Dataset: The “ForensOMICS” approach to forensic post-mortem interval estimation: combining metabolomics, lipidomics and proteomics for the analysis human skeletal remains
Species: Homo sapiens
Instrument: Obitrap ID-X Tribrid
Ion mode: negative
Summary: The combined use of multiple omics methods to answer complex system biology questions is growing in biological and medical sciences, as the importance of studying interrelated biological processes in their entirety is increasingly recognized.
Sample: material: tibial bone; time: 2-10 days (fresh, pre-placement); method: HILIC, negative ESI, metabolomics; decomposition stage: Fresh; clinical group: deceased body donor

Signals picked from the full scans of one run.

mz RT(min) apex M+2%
651.503 2.01 5.6e4 -
421.028 2.01 5.0e4 -
637.178 2.02 4.2e4 -
434.220 2.02 3.9e4 -
485.067 2.02 3.9e4 -
585.097 2.03 1.5e5 -
509.099 2.03 7.9e4 -
355.284 2.03 5.3e4 -
569.191 2.03 4.7e4 -
353.214 2.04 1.3e5 -
697.449 2.04 7.0e4 -
463.093 2.04 6.7e4 -
601.485 2.04 6.5e4 -
581.047 2.04 6.3e4 -
749.481 2.04 6.0e4 -
388.251 2.04 5.8e4 -
750.484 2.04 4.7e4 -
551.357 2.04 4.6e4 -
368.233 2.04 3.9e4 -
596.999 2.05 2.2e5 -
469.282 2.05 2.1e5 -
381.245 2.05 1.8e5 -
445.083 2.05 1.2e5 31
603.500 2.05 9.9e4 -
593.476 2.05 7.9e4 -
712.469 2.05 7.2e4 -
682.997 2.05 5.5e4 -
421.315 2.05 5.3e4 -
604.981 2.05 5.3e4 -
567.461 2.05 5.2e4 -
841.238 2.05 4.8e4 -
865.238 2.05 4.5e4 -
728.987 2.05 4.5e4 -
769.507 2.05 4.4e4 -
465.054 2.05 4.1e4 -
759.486 2.05 4.1e4 -
793.507 2.05 3.9e4 -
433.216 2.07 1.4e5 -
632.000 2.07 1.2e5 -
513.308 2.08 1.3e5 -
441.284 2.08 6.5e4 -
463.342 2.08 5.2e4 -
524.998 2.08 4.8e4 -
541.336 2.08 4.1e4 -
495.367 2.08 3.9e4 -
717.586 2.08 3.8e4 -
627.500 2.09 2.3e5 -
737.482 2.09 1.4e5 -
1066.993 2.09 1.1e5 -
431.315 2.09 9.0e4 -
509.286 2.09 8.8e4 -
557.334 2.09 8.1e4 -
701.555 2.09 7.8e4 -
805.552 2.09 7.8e4 -
594.363 2.09 7.6e4 -
449.041 2.09 6.9e4 -
601.360 2.09 6.2e4 -
867.253 2.09 6.2e4 -
739.460 2.09 6.0e4 -
456.277 2.09 4.8e4 -
553.125 2.09 4.7e4 -
554.332 2.09 4.6e4 -
771.529 2.09 4.4e4 -
658.331 2.09 4.4e4 -
395.151 2.09 4.2e4 -
645.386 2.09 4.2e4 -
711.466 2.10 1.6e5 -
482.293 2.10 1.3e5 -
630.519 2.10 1.2e5 -
596.379 2.10 9.9e4 -
480.277 2.10 8.9e4 -
642.004 2.10 8.8e4 -
595.492 2.10 8.8e4 -
431.031 2.10 8.8e4 -
405.226 2.10 8.5e4 -
501.204 2.10 7.4e4 -
435.080 2.10 7.2e4 -
699.540 2.10 6.8e4 -
570.366 2.10 6.1e4 -
685.451 2.10 5.8e4 -
423.250 2.10 5.6e4 -
554.375 2.10 5.0e4 -
382.219 2.10 3.9e4 -
758.470 2.10 3.8e4 -
407.255 2.11 9.6e4 33
741.586 2.11 9.4e4 -
743.601 2.11 9.3e4 27
613.110 2.11 5.3e4 -
467.300 2.11 4.3e4 -
628.503 2.12 7.6e4 -
741.476 2.13 1.1e5 -
743.492 2.13 1.1e5 -
405.240 2.13 5.6e4 -
369.263 2.13 4.8e4 -
629.515 2.14 2.3e5 -
569.367 2.14 7.8e4 -
583.383 2.14 4.1e4 -
415.316 2.15 1.9e5 -
553.372 2.15 1.7e5 -
391.224 2.15 6.6e4 -
595.383 2.15 4.6e4 -
543.352 2.15 4.4e4 -
559.383 2.16 7.9e4 -
588.329 2.16 7.2e4 -
557.367 2.16 6.5e4 -
433.101 2.16 5.3e4 -
539.317 2.16 4.9e4 -
697.992 2.16 4.8e4 -
665.006 2.17 2.0e5 -
616.985 2.17 1.6e5 -
662.991 2.17 1.2e5 -
751.497 2.17 1.1e5 -
359.082 2.17 7.7e4 -
515.357 2.17 5.8e4 -
767.492 2.17 5.1e4 -
794.978 2.17 3.9e4 -
529.373 2.18 1.7e5 -
579.388 2.18 1.7e5 -
659.115 2.18 1.5e5 52
459.292 2.18 1.3e5 -
571.383 2.18 1.3e5 -
583.117 2.18 8.4e4 -
613.393 2.18 6.3e4 -
483.295 2.18 5.6e4 -
649.012 2.18 5.5e4 -
755.492 2.18 5.1e4 -
390.890 2.18 5.1e4 -
639.409 2.18 4.8e4 -
573.089 2.18 4.2e4 -
541.373 2.19 1.9e5 -
538.313 2.19 1.4e5 -
585.398 2.19 9.7e4 -
723.466 2.20 1.2e5 -
597.398 2.20 1.0e5 -
447.310 2.20 8.6e4 -
753.476 2.20 4.2e4 -
500.277 2.20 3.9e4 -
627.409 2.21 5.7e4 -
587.378 2.21 5.6e4 -
572.386 2.21 5.3e4 -
599.413 2.21 5.2e4 -
740.460 2.21 5.0e4 -
745.507 2.22 9.5e4 -
744.491 2.22 8.5e4 -
421.046 2.22 6.4e4 -
752.500 2.22 5.9e4 -
853.563 2.22 5.2e4 -
375.165 2.22 4.7e4 -
797.501 2.22 4.0e4 -
394.294 2.23 1.2e5 -
465.320 2.23 1.1e5 -
357.299 2.23 9.6e4 -
542.376 2.23 7.9e4 -
666.982 2.23 6.2e4 -
721.451 2.23 6.2e4 -
865.563 2.23 4.8e4 -
694.458 2.23 4.7e4 -
747.467 2.23 4.2e4 -
763.498 2.23 4.0e4 -
730.998 2.24 1.9e5 -
455.248 2.24 7.2e4 -
495.331 2.24 6.2e4 -
395.242 2.24 4.6e4 -
760.484 2.24 4.0e4 -
671.526 2.24 3.8e4 -
715.003 2.25 1.8e5 -
407.241 2.25 6.0e4 -
429.284 2.26 1.1e5 -
411.310 2.26 6.6e4 -
653.425 2.26 4.9e4 -
526.313 2.26 4.6e4 -
402.299 2.26 4.6e4 -
483.330 2.27 1.2e5 -
543.388 2.27 9.3e4 -
409.261 2.27 7.5e4 -
717.469 2.27 5.3e4 -
627.144 2.27 5.1e4 -
1037.709 2.27 4.4e4 -
841.473 2.27 4.3e4 -
599.318 2.28 1.4e5 -
455.299 2.28 1.4e5 -
693.456 2.28 9.2e4 -
855.579 2.28 4.8e4 -
380.315 2.28 4.5e4 -
839.548 2.28 4.4e4 -
703.441 2.28 4.1e4 -
569.403 2.29 1.6e5 -
641.425 2.29 1.2e5 -
428.315 2.29 1.1e5 -
667.440 2.29 1.1e5 -
879.579 2.29 7.1e4 -
453.287 2.29 7.1e4 -
412.121 2.29 4.6e4 -
895.573 2.29 4.0e4 -
445.258 2.30 1.1e5 -
508.303 2.30 8.4e4 -
841.563 2.30 7.5e4 -
509.333 2.30 6.7e4 -
882.599 2.30 6.1e4 -
509.099 2.30 4.7e4 -
659.563 2.30 4.2e4 -
560.346 2.30 4.2e4 -
781.507 2.30 4.2e4 -
783.523 2.30 3.9e4 -
443.300 2.31 2.1e5 -
772.374 2.31 5.5e4 -
687.129 2.31 4.7e4 -
437.325 2.32 8.6e4 -
871.611 2.32 7.7e4 -
908.614 2.32 4.8e4 -
865.601 2.33 1.7e5 -
881.595 2.33 1.3e5 -
891.616 2.33 1.2e5 -
582.407 2.33 9.5e4 -
631.531 2.33 6.9e4 -
850.572 2.34 6.5e4 -
353.304 2.34 4.6e4 -
898.591 2.34 4.2e4 -
856.583 2.34 3.9e4 -
507.120 2.35 1.8e5 23
883.611 2.35 1.4e5 -
739.497 2.35 1.1e5 -
907.611 2.35 1.0e5 -
713.480 2.35 9.4e4 -
867.579 2.35 7.6e4 -
441.320 2.35 6.9e4 -
898.631 2.35 5.8e4 -
497.091 2.35 5.3e4 -
368.315 2.35 4.8e4 -
905.596 2.35 4.8e4 -
890.603 2.35 4.8e4 -
455.264 2.35 4.3e4 -
613.429 2.35 4.1e4 -
841.601 2.36 1.8e5 -
707.471 2.36 1.7e5 -
909.626 2.36 8.7e4 -
895.611 2.36 6.6e4 -
857.595 2.36 5.2e4 -
730.328 2.36 4.2e4 -
1049.003 2.36 4.0e4 -
391.251 2.36 2.4e5 -
839.585 2.36 1.2e5 -
753.512 2.36 8.5e4 -
869.595 2.36 8.5e4 -
559.344 2.36 7.9e4 -
509.348 2.36 7.4e4 -
897.589 2.36 5.9e4 -
726.385 2.36 4.5e4 -
765.512 2.36 4.4e4 -
780.995 2.36 3.9e4 -
1035.694 2.36 3.9e4 -
467.336 2.38 1.7e5 -
897.627 2.38 7.2e4 -
899.605 2.38 6.7e4 -
733.487 2.38 6.5e4 -
653.403 2.39 1.1e5 -
766.513 2.39 4.1e4 -
455.336 2.39 4.1e4 -
457.315 2.40 8.9e4 -
394.331 2.40 6.9e4 -
806.260 2.40 4.2e4 -
768.530 2.40 4.1e4 -
640.447 2.40 3.9e4 -
721.487 2.41 1.8e5 -
733.134 2.41 1.5e5 55
657.136 2.41 1.3e5 37
868.620 2.41 1.2e5 -
480.307 2.41 1.2e5 -
592.292 2.41 1.1e5 -
387.095 2.41 8.9e4 -
691.396 2.41 8.6e4 -
670.286 2.41 8.3e4 -
1035.659 2.41 8.2e4 -
468.339 2.41 6.3e4 -
557.319 2.41 5.8e4 -
691.438 2.41 5.8e4 -
754.514 2.41 4.2e4 -
718.415 2.41 3.9e4 -
744.291 2.42 1.9e5 -
655.418 2.42 1.3e5 -
812.278 2.42 9.5e4 -
421.297 2.42 8.3e4 -
877.601 2.42 8.2e4 -
884.615 2.42 7.8e4 -
660.280 2.42 6.6e4 -
738.273 2.42 5.5e4 -
911.641 2.42 4.2e4 -
879.617 2.42 2.1e5 -
530.300 2.42 8.8e4 -
361.273 2.42 7.3e4 -
767.528 2.42 7.1e4 -
880.265 2.42 6.8e4 -
682.259 2.42 5.9e4 -
598.287 2.42 5.8e4 -
923.606 2.42 4.7e4 -
874.247 2.42 4.5e4 -
832.562 2.42 4.4e4 -
666.275 2.42 4.3e4 -
747.504 2.42 4.0e4 -
672.471 2.42 3.9e4 -
867.617 2.43 2.1e5 -
419.255 2.43 1.2e5 -
443.347 2.43 9.6e4 -
717.455 2.43 6.1e4 -
741.513 2.43 5.5e4 -
780.529 2.43 5.1e4 -
379.320 2.43 5.0e4 -
1061.674 2.43 4.8e4 -
799.554 2.43 4.0e4 -
488.321 2.43 3.9e4 -
471.331 2.44 2.2e5 -
433.101 2.44 1.4e5 -
452.276 2.44 1.3e5 -
855.615 2.44 1.1e5 -
631.440 2.44 9.2e4 -
494.068 2.44 7.9e4 -
602.368 2.44 5.7e4 -
1021.678 2.44 3.9e4 -
488.282 2.45 7.6e4 -
707.545 2.45 6.1e4 -
634.332 2.46 2.1e5 -
635.505 2.46 1.8e5 -
770.306 2.46 5.0e4 -
783.559 2.47 1.4e5 -
881.632 2.47 9.9e4 -
702.319 2.47 8.9e4 -
722.489 2.47 7.6e4 -
749.591 2.48 1.0e5 -
705.456 2.48 5.2e4 -
592.360 2.48 4.1e4 -
821.538 2.48 3.9e4 -
697.485 2.49 2.2e5 -
353.141 2.49 1.4e5 -
668.473 2.49 1.4e5 -
839.458 2.49 4.8e4 -
585.490 2.49 4.3e4 -
717.463 2.49 4.1e4 -
478.292 2.50 9.9e4 -
657.455 2.50 9.9e4 -
894.636 2.50 9.0e4 -
469.351 2.50 7.1e4 -
493.068 2.51 1.9e5 -
755.529 2.51 1.3e5 -
537.378 2.51 9.7e4 -
625.429 2.51 8.2e4 -
507.029 2.51 5.7e4 -
357.012 2.51 5.6e4 -
629.424 2.51 4.7e4 -
771.523 2.51 4.4e4 -
781.544 2.52 1.8e5 -
694.488 2.52 1.1e5 -
480.339 2.52 9.3e4 -
652.449 2.52 7.6e4 -
553.034 2.52 7.3e4 -
824.557 2.52 6.0e4 -
701.162 2.52 5.4e4 -
495.066 2.52 5.2e4 -
422.326 2.52 4.8e4 -
553.333 2.52 4.7e4 -
409.291 2.52 4.2e4 -
413.325 2.55 1.6e5 -
893.632 2.55 1.6e5 -
651.445 2.55 1.5e5 -
723.502 2.55 1.3e5 -
387.285 2.55 1.1e5 -
823.554 2.55 8.7e4 -
597.399 2.55 6.9e4 -
793.544 2.55 6.2e4 -
625.394 2.55 5.9e4 -
785.538 2.55 5.7e4 -
797.539 2.55 5.6e4 -
406.344 2.55 5.1e4 -
530.349 2.55 4.9e4 -
579.349 2.55 4.4e4 -
847.553 2.55 4.2e4 -
703.478 2.55 4.1e4 -
377.300 2.55 4.0e4 -
880.581 2.55 3.9e4 -
501.368 2.56 1.6e5 -
728.496 2.56 1.4e5 -
379.156 2.56 1.4e5 -
735.503 2.56 1.1e5 -
433.330 2.56 1.0e5 -
782.548 2.56 9.8e4 -
742.474 2.56 9.1e4 -
457.315 2.56 5.9e4 -
779.528 2.56 5.9e4 -
612.508 2.56 5.8e4 -
650.607 2.56 5.7e4 -
763.574 2.56 5.7e4 -
653.424 2.56 5.4e4 -
552.348 2.56 4.8e4 -
887.586 2.56 4.1e4 -
787.554 2.56 4.1e4 -
574.358 2.56 4.0e4 -
750.517 2.56 4.0e4 -
771.615 2.56 3.9e4 -
484.360 2.56 3.9e4 -
870.737 2.56 3.9e4 -
535.339 2.57 7.5e4 -
